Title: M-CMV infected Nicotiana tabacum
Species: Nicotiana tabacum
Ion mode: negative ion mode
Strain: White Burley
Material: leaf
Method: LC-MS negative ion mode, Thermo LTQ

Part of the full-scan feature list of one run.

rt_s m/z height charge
246 338.3 8.8e2 -
246 341.4 8.0e2 -
246 412.4 7.9e2 -
246 463.1 7.6e2 -
246 774.1 7.0e2 -
246 340.2 6.8e2 -
246 759.5 1.3e3 -
246 334.6 1.3e3 -
246 272.3 9.9e2 -
246 399.3 9.5e2 -
246 368.9 7.6e2 -
247 866.1 3.3e3 -
247 714.8 9.4e2 -
247 713.6 7.9e2 -
247 597.4 7.8e2 -
247 712.6 7.7e2 -
247 638.7 7.4e2 -
247 724.2 6.9e2 -
247 686.3 6.9e2 -
247 847.4 1.7e3 -
247 382.3 1.1e3 -
247 286.7 8.5e2 -
247 321.2 8.0e2 -
247 268.2 7.1e2 -
247 484.3 6.9e2 -
247 443.3 6.7e2 -
247 415.0 6.7e2 -
248 294.2 7.5e2 -
248 440.6 7.4e2 -
248 418.7 7.2e2 -
248 521.3 6.9e2 -
248 345.3 1.9e3 -
248 447.4 1.2e3 -
248 370.8 7.7e2 -
248 587.2 7.6e2 -
248 401.3 7.0e2 -
249 228.9 4.0e3 -
249 472.4 3.8e3 1
249 177.1 3.0e3 -
249 263.2 1.7e3 -
249 247.0 1.1e3 -
249 561.2 8.5e2 -
249 325.2 4.6e3 -
249 311.3 1.3e3 -
249 871.3 1.3e3 -
249 252.3 1.2e3 -
249 413.1 9.8e2 -
249 849.4 4.1e3 1
249 203.1 1.8e3 -
249 188.1 1.6e3 -
249 733.6 1.2e3 -
249 196.1 1.0e3 -
249 453.4 9.5e2 -
249 694.5 7.1e2 -
249 367.4 6.9e2 -
250 317.2 6.2e3 -
250 204.1 5.2e3 -
250 402.2 4.3e3 -
250 449.3 4.2e3 -
250 316.3 3.7e3 -
250 118.1 2.8e3 -
250 843.3 1.3e3 -
250 965.3 1.3e3 -
250 259.2 8.9e2 -
250 365.2 3.8e3 -
250 844.3 1.3e3 -
250 598.2 1.2e3 -
250 683.7 1.2e3 -
250 824.5 7.3e2 -
250 756.6 6.7e2 -
251 365.0 4.0e3 -
251 654.4 3.5e3 -
251 699.5 3.4e3 -
251 389.1 2.7e3 -
251 678.4 2.3e3 -
251 433.1 1.3e3 -
251 663.4 9.1e2 -
251 911.0 8.7e2 -
251 741.4 8.2e2 -
251 921.0 7.8e2 -
251 479.5 7.3e2 -
251 843.8 6.7e2 -
251 154.2 4.0e3 -
251 455.2 1.8e3 -
251 514.1 6.8e2 -
252 153.1 3.8e3 -
252 296.4 1.8e3 -
252 943.3 1.6e3 -
252 489.3 1.6e3 -
252 421.2 1.1e3 -
252 533.1 1.0e3 -
252 295.3 9.5e2 -
252 723.2 7.6e2 -
252 619.3 6.8e2 -
252 323.3 3.3e3 -
252 405.3 1.7e3 -
252 313.1 1.3e3 -
252 823.5 1.1e3 -
252 550.3 7.2e2 -
252 509.1 7.2e2 -
253 317.5 1.1e3 -
253 359.1 9.4e2 -
253 275.2 9.3e2 -
253 392.2 7.6e2 -
253 721.6 6.8e2 -
253 627.6 6.8e2 -
253 401.0 1.8e3 -
253 826.6 8.7e2 -
253 381.3 7.2e2 -
253 691.4 7.0e2 -
253 687.3 6.7e2 -
253 96.2 1.8e3 -
253 427.2 1.6e3 1
253 652.6 8.9e2 -
254 372.7 1.4e3 -
254 468.5 1.0e3 -
254 467.3 9.0e2 -
254 498.8 7.8e2 -
254 339.1 7.6e2 -
254 641.4 6.9e2 -
254 229.0 3.1e3 -
254 334.8 1.5e3 -
254 376.4 1.2e3 -
254 282.6 1.2e3 -
254 490.4 9.6e2 -
254 605.3 9.2e2 -
254 375.1 7.6e2 -
255 819.4 1.9e3 -
255 333.1 1.6e3 -
255 649.1 1.4e3 -
255 366.3 1.3e3 -
255 430.6 1.0e3 -
255 833.5 1.0e3 -
255 404.5 9.0e2 -
255 286.3 8.4e2 -
255 367.1 7.6e2 -
255 369.1 7.2e2 -
255 371.3 1.3e3 -
255 349.5 1.0e3 -
255 278.4 8.5e2 -
255 418.3 7.6e2 -
255 411.2 7.5e2 -
255 745.9 7.4e2 -
255 865.5 7.3e2 -
255 671.4 7.0e2 -
255 516.2 6.8e2 -
256 341.1 3.7e3 1
256 326.4 1.6e3 -
256 403.2 1.5e3 -
256 299.2 1.1e3 -
256 592.5 7.4e2 -
256 348.7 7.0e2 -
256 624.6 7.0e2 -
256 325.3 3.4e3 -
256 821.5 3.4e3 1
256 356.4 2.0e3 -
256 195.0 1.5e3 -
256 236.3 1.4e3 -
256 357.3 1.4e3 -
256 293.1 1.2e3 -
256 676.6 7.7e2 -
256 485.7 7.4e2 -
256 292.4 7.2e2 -
256 346.6 7.2e2 -
256 456.3 6.8e2 -
257 324.5 1.4e3 -
257 689.5 1.1e3 -
257 409.2 7.3e2 -
257 825.4 1.7e3 -
257 314.5 1.2e3 -
257 304.6 8.0e2 -
257 524.5 7.1e2 -
257 410.2 6.8e2 -
258 820.8 1.4e3 -
258 501.1 9.0e2 -
258 417.0 8.7e2 -
258 563.4 7.5e2 -
258 287.1 7.3e2 -
258 618.5 1.3e3 1
258 542.4 9.4e2 -
258 434.7 7.8e2 -
258 521.3 7.7e2 -
258 523.4 7.1e2 -
258 390.3 6.8e2 -
259 967.4 4.4e3 1
259 160.3 3.0e3 -
259 197.2 1.1e3 -
259 370.6 9.3e2 -
259 316.9 8.5e2 -
259 958.7 7.7e2 -
259 375.3 7.5e2 -
259 430.3 7.4e2 -
259 349.1 2.4e3 -
259 370.9 1.3e3 -
259 388.4 1.0e3 -
259 595.3 9.1e2 -
259 440.0 8.1e2 -
260 192.2 1.1e3 -
260 465.0 7.4e2 -
260 513.2 6.9e2 -
260 344.2 6.8e2 -
260 374.7 9.1e2 -
260 246.0 9.1e2 -
260 599.5 6.8e2 -
260 368.6 6.8e2 -
261 383.0 3.5e3 1
261 661.4 1.5e3 -
261 471.0 1.1e3 -
261 309.0 1.0e3 -
261 314.2 9.2e2 -
261 257.0 2.0e3 -
261 372.9 1.6e3 -
261 662.4 1.2e3 -
261 338.3 1.1e3 -
261 643.5 9.3e2 -
261 470.3 9.1e2 -
261 259.0 7.9e2 -
262 266.9 1.2e3 -
262 826.2 8.3e2 -
262 483.3 8.0e2 -
262 537.5 7.6e2 -
262 347.0 7.0e2 -
262 687.4 1.3e3 1
262 445.3 1.1e3 -
262 465.3 8.3e2 -
262 690.6 6.9e2 -
263 86.3 2.1e3 -
263 323.2 1.4e3 -
263 535.3 1.1e3 -
263 761.5 8.9e2 1
263 519.5 7.6e2 -
263 665.3 7.2e2 -
263 746.5 7.1e2 -
263 349.2 4.4e3 -
263 371.3 3.0e3 -
263 835.5 2.9e3 1
263 372.4 1.7e3 -
263 819.4 1.2e3 1
263 517.0 9.6e2 -
263 305.0 9.2e2 -
263 450.4 8.4e2 -
263 748.6 8.2e2 -
263 714.4 8.2e2 -
263 352.5 7.4e2 -
263 424.6 7.3e2 -
263 757.7 7.0e2 -
264 579.3 1.2e3 -
264 554.4 1.0e3 -
264 498.2 7.3e2 -
264 308.6 7.3e2 -
264 518.5 1.2e3 -
264 391.2 1.2e3 -
264 399.6 8.6e2 -
264 444.7 8.3e2 -
264 532.5 7.4e2 -
264 493.1 7.2e2 -
264 855.7 7.1e2 -
264 973.7 6.8e2 -
264 365.1 3.8e3 -
264 434.9 2.5e3 -
264 681.4 2.5e3 -
264 414.0 2.5e3 -
264 367.2 1.7e3 1
264 457.2 1.7e3 1
264 409.3 1.2e3 -
264 392.5 1.1e3 -
264 418.1 8.9e2 -
264 555.2 7.6e2 -
264 473.4 7.0e2 -
264 535.1 6.9e2 -
264 406.8 6.9e2 -
264 412.3 6.9e2 -
265 413.2 4.1e3 -
265 521.5 1.9e3 1
265 251.2 1.8e3 -
265 541.2 1.1e3 -
265 405.0 1.0e3 -
265 565.3 7.8e2 -
265 647.0 7.8e2 -
265 674.8 7.4e2 -
265 671.5 2.6e3 -
265 930.5 1.0e3 -
266 401.1 4.3e3 -
266 847.4 3.6e3 1
266 401.9 2.3e3 -
266 863.3 1.8e3 1
266 869.4 1.2e3 -
266 315.0 1.0e3 -
266 867.4 9.3e2 -
266 411.3 9.0e2 -
266 932.0 7.0e2 -
266 553.1 8.1e2 -
266 663.3 7.6e2 -
267 327.3 3.6e3 -
267 715.1 3.2e3 1
267 569.0 2.2e3 -
267 237.1 1.2e3 -
267 456.7 7.1e2 -
267 465.3 1.9e3 1
267 660.5 1.2e3 -
267 618.7 1.1e3 -
267 517.4 1.1e3 -
267 454.4 7.8e2 -
267 597.5 6.8e2 -
267 683.3 6.7e2 -
268 353.3 4.3e3 1
268 301.1 1.6e3 -
268 350.6 1.2e3 -
268 662.5 1.1e3 -
268 419.0 1.0e3 -
268 623.4 1.0e3 -
268 296.3 8.3e2 -
268 417.3 8.2e2 -
268 352.3 8.0e2 -
268 362.3 7.0e2 -
268 699.6 6.9e2 1
268 395.3 1.6e3 -
268 568.4 1.2e3 -
268 725.4 1.2e3 -
268 436.7 8.7e2 -
268 583.0 7.5e2 -
268 519.0 6.9e2 -
268 647.4 6.9e2 -
269 395.0 2.7e3 1
269 397.1 9.4e2 -
269 645.4 7.9e2 -
269 642.5 7.6e2 -
269 575.0 7.3e2 -
269 727.5 6.7e2 -
269 305.3 1.1e3 -
269 494.3 7.6e2 -
269 393.2 7.3e2 -
269 558.8 7.2e2 -
269 415.3 6.9e2 -
270 307.2 1.7e3 -
270 493.4 1.0e3 -
270 477.3 1.0e3 -
270 286.7 9.8e2 -
270 559.2 8.9e2 -
270 306.5 8.1e2 -
270 374.6 6.9e2 -
270 313.2 1.6e3 -
270 372.6 1.3e3 -
270 314.5 1.1e3 -
270 368.2 7.6e2 -
270 404.3 7.4e2 -
271 334.9 1.6e3 -
271 806.5 9.8e2 -
271 379.0 8.9e2 -
271 802.5 8.6e2 -
271 303.3 8.5e2 -
271 455.4 8.5e2 -
271 479.3 8.1e2 -
271 643.4 7.8e2 -
271 533.2 7.4e2 -
271 485.0 6.8e2 -
271 390.3 1.3e3 -
271 220.2 1.0e3 -
271 478.5 9.4e2 -
271 370.5 9.3e2 -
271 840.1 8.6e2 -
271 499.9 7.6e2 -
271 486.9 7.4e2 -
271 376.8 7.2e2 -
271 292.1 7.0e2 -
271 316.3 7.0e2 -
272 409.3 2.2e3 1
272 621.4 1.4e3 1
272 547.1 1.3e3 -
272 252.1 8.9e2 -
272 546.4 8.2e2 -
272 465.0 7.4e2 -
272 726.4 6.8e2 -
272 265.1 1.2e3 -
272 333.2 1.1e3 -
272 334.1 1.0e3 -
272 373.2 9.6e2 -
272 416.8 9.5e2 -
272 350.9 8.9e2 -
272 258.5 7.8e2 -
273 440.6 1.3e3 -
273 418.5 1.0e3 -
273 420.2 7.1e2 -
273 307.2 2.9e3 1
273 361.2 1.3e3 -
273 488.9 7.2e2 -
273 659.6 6.9e2 -
274 329.3 5.1e3 -
274 771.5 1.6e3 1
274 323.3 1.6e3 -
274 264.6 1.5e3 -
274 519.5 1.4e3 -
274 266.6 1.2e3 -
274 347.2 7.0e2 -
274 386.9 7.0e2 -
274 390.9 9.2e2 -
274 569.8 8.5e2 -
274 481.1 7.3e2 -
274 723.4 7.1e2 -
275 522.9 3.9e3 1
